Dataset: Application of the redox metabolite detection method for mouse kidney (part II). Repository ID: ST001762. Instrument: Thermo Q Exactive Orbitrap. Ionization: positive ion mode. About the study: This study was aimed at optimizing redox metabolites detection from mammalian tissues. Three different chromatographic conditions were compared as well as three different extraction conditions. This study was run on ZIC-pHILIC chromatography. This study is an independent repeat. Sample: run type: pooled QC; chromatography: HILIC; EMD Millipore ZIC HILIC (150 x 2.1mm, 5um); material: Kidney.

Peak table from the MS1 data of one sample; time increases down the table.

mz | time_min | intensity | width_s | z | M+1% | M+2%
772.583 | 2.40 | 1.3e5 | 22 | - | - | -
84.620 | 2.40 | 1.1e5 | 12 | - | - | -
845.528 | 2.40 | 1.1e5 | 15 | - | - | -
300.201 | 2.42 | 3.9e5 | 7 | - | - | -
225.049 | 2.42 | 2.7e5 | 10 | - | - | -
235.099 | 2.42 | 2.6e5 | 12 | - | - | -
281.134 | 2.42 | 2.3e5 | 7 | - | - | -
273.253 | 2.42 | 2.1e5 | 75 | - | - | -
476.115 | 2.42 | 1.6e5 | 6 | - | - | -
448.290 | 2.42 | 1.6e5 | 75 | - | - | -
854.568 | 2.42 | 1.4e5 | 21 | - | - | -
221.154 | 2.42 | 1.3e5 | 18 | - | - | -
73.065 | 2.42 | 1.3e5 | 15 | - | - | -
113.107 | 2.42 | 1.2e5 | 41 | - | - | -
151.112 | 2.42 | 9.1e4 | 41 | - | - | -
302.232 | 2.45 | 3.6e5 | 7 | - | - | -
400.152 | 2.45 | 3.5e5 | 6 | - | - | -
314.232 | 2.45 | 3.1e5 | 7 | - | - | -
181.079 | 2.45 | 2.9e5 | 10 | - | - | -
177.046 | 2.45 | 2.5e5 | 18 | - | - | -
203.055 | 2.45 | 2.3e5 | 7 | - | - | -
196.097 | 2.45 | 2.3e5 | 6 | - | - | -
759.634 | 2.45 | 1.4e5 | 12 | - | - | -
304.175 | 2.45 | 1.0e5 | 81 | - | - | -
289.212 | 2.45 | 9.9e4 | 6 | - | - | -
732.608 | 2.45 | 8.8e4 | 25 | - | - | -
256.175 | 2.47 | 4.2e5 | 6 | - | - | -
266.123 | 2.47 | 1.4e5 | 6 | - | - | -
226.180 | 2.47 | 1.3e5 | 219 | - | - | -
274.183 | 2.47 | 1.3e5 | 6 | - | - | -
350.326 | 2.47 | 8.5e4 | 205 | - | - | -
285.063 | 2.49 | 4.0e5 | 16 | - | - | -
326.378 | 2.49 | 1.4e5 | 30 | - | - | -
254.058 | 2.52 | 3.9e5 | 21 | - | - | -
418.144 | 2.52 | 1.6e5 | 10 | - | - | -
369.351 | 2.52 | 1.3e5 | 28 | - | - | -
325.143 | 2.52 | 1.3e5 | 38 | - | - | -
796.524 | 2.52 | 9.9e4 | 18 | - | - | -
226.099 | 2.54 | 3.9e5 | 15 | - | - | -
295.120 | 2.54 | 3.1e5 | 12 | - | - | -
205.041 | 2.54 | 2.1e5 | 19 | - | - | -
250.051 | 2.54 | 1.6e5 | 40 | - | - | -
228.096 | 2.54 | 1.4e5 | 12 | - | - | -
197.054 | 2.54 | 1.4e5 | 13 | - | - | -
235.169 | 2.54 | 1.1e5 | 199 | - | - | -
145.170 | 2.54 | 9.4e4 | 7 | - | - | -
75.093 | 2.54 | 8.8e4 | 12 | - | - | -
209.073 | 2.57 | 2.9e5 | 15 | - | - | -
212.149 | 2.57 | 2.5e5 | 15 | - | - | -
128.107 | 2.57 | 2.2e5 | 22 | - | - | -
372.066 | 2.57 | 1.5e5 | 78 | - | - | -
254.075 | 2.57 | 1.1e5 | 21 | - | - | -
428.214 | 2.57 | 1.0e5 | 7 | - | - | -
492.453 | 2.57 | 9.4e4 | 9 | - | - | -
169.122 | 2.57 | 7.4e4 | 55 | - | - | -
252.078 | 2.59 | 3.5e5 | 21 | - | - | -
240.115 | 2.59 | 1.2e5 | 15 | - | - | -
244.091 | 2.59 | 1.1e5 | 18 | - | - | -
246.097 | 2.59 | 8.3e4 | 16 | - | - | -
242.093 | 2.62 | 3.4e5 | 19 | - | - | -
875.789 | 2.62 | 1.3e5 | 80 | - | - | -
182.190 | 2.62 | 1.1e5 | 33 | - | - | -
102.091 | 2.62 | 9.5e4 | 12 | - | - | -
115.964 | 2.62 | 8.1e4 | 69 | - | - | -
200.184 | 2.62 | 6.0e4 | 6 | - | - | -
238.199 | 2.64 | 1.1e5 | 34 | - | - | -
199.071 | 2.64 | 1.0e5 | 13 | - | - | -
215.158 | 2.64 | 5.5e4 | 24 | - | - | -
181.026 | 2.67 | 3.5e5 | 10 | - | - | -
221.022 | 2.67 | 2.2e5 | 15 | - | - | -
163.086 | 2.67 | 1.5e5 | 13 | - | - | -
504.210 | 2.67 | 1.4e5 | 16 | - | - | -
846.753 | 2.67 | 1.1e5 | 21 | - | - | -
155.118 | 2.67 | 7.0e4 | 22 | - | - | -
192.167 | 2.67 | 6.9e4 | 66 | - | - | -
211.180 | 2.69 | 2.6e5 | 80 | - | - | -
221.093 | 2.69 | 2.4e5 | 19 | - | - | -
272.104 | 2.69 | 1.9e5 | 24 | - | - | -
848.770 | 2.69 | 1.6e5 | 33 | - | - | -
297.058 | 2.69 | 1.5e5 | 221 | - | - | -
198.052 | 2.69 | 1.3e5 | 9 | - | - | -
171.100 | 2.69 | 1.2e5 | 87 | - | - | -
256.055 | 2.69 | 1.0e5 | 21 | - | - | -
725.528 | 2.69 | 9.0e4 | 18 | - | - | -
113.060 | 2.69 | 9.0e4 | 72 | - | - | -
229.032 | 2.69 | 8.7e4 | 12 | - | - | -
759.637 | 2.69 | 8.6e4 | 30 | - | - | -
872.769 | 2.69 | 8.0e4 | 110 | - | - | -
282.221 | 2.69 | 6.9e4 | 12 | - | - | -
252.107 | 2.72 | 2.8e5 | 16 | - | - | -
876.801 | 2.72 | 2.7e5 | 78 | - | - | -
850.785 | 2.72 | 1.7e5 | 83 | - | - | -
340.268 | 2.72 | 1.3e5 | 37 | - | - | -
217.154 | 2.72 | 9.6e4 | 31 | - | - | -
364.136 | 2.72 | 8.8e4 | 53 | - | - | -
207.050 | 2.72 | 7.3e4 | 9 | - | - | -
248.168 | 2.72 | 6.6e4 | 15 | - | - | -
444.332 | 2.72 | 6.2e4 | 12 | - | - | -
120.089 | 2.72 | 6.1e4 | 13 | - | - | -
240.060 | 2.74 | 4.6e5 | 19 | 1 | 15 | -
